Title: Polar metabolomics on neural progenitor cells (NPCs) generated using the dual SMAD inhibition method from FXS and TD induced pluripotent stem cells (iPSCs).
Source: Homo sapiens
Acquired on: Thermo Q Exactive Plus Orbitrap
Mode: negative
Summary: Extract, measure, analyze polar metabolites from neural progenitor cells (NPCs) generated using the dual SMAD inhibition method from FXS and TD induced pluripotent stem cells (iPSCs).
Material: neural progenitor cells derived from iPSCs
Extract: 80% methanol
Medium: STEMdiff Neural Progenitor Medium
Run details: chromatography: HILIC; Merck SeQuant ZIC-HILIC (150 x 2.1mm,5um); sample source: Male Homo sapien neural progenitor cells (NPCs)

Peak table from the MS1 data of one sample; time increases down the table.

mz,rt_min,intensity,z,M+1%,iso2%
150.030,8.70,6.2e5,-,-,-
164.045,8.70,5.8e5,-,-,-
175.161,8.70,4.5e5,-,-,-
97.003,8.70,4.4e5,-,-,-
172.929,8.70,4.4e5,-,-,-
138.030,8.70,4.3e5,-,-,-
76.003,8.70,4.2e5,-,-,-
89.042,8.70,3.7e5,-,-,-
119.060,8.70,3.1e5,-,-,-
84.019,8.70,3.1e5,-,-,-
123.030,8.70,2.9e5,-,-,-
135.066,8.70,2.9e5,-,-,-
100.003,8.70,2.8e5,-,-,-
397.115,8.70,2.4e5,1,10,-
695.244,8.70,2.0e5,1,11,-
254.105,8.70,1.5e5,-,-,-
84.044,8.70,1.4e5,-,-,-
196.022,8.72,2.8e5,-,-,-
243.075,8.72,2.4e5,-,-,-
215.051,8.72,2.3e5,-,-,-
357.107,8.72,1.9e5,1,13,-
134.046,8.74,1.1e6,-,-,-
177.047,8.74,2.9e5,-,-,-
226.048,8.74,1.8e5,-,-,-
123.992,8.74,1.7e5,-,-,-
167.034,8.74,1.6e5,-,-,-
280.036,8.77,1.0e6,1,7,1
80.964,8.77,4.6e5,-,-,-
427.125,8.77,3.5e5,1,16,-
174.012,8.77,3.2e5,-,-,-
174.072,8.77,2.8e5,-,-,-
98.972,8.77,1.9e5,-,-,-
218.035,8.77,1.9e5,-,-,-
185.046,8.77,1.5e5,-,-,-
379.089,8.77,1.5e5,-,-,-
267.072,8.77,1.4e5,-,-,-
548.192,8.77,3.9e5,-,-,-
228.064,8.79,5.3e5,1,3,-
95.060,8.79,1.8e5,-,-,-
218.104,8.79,1.7e5,-,-,-
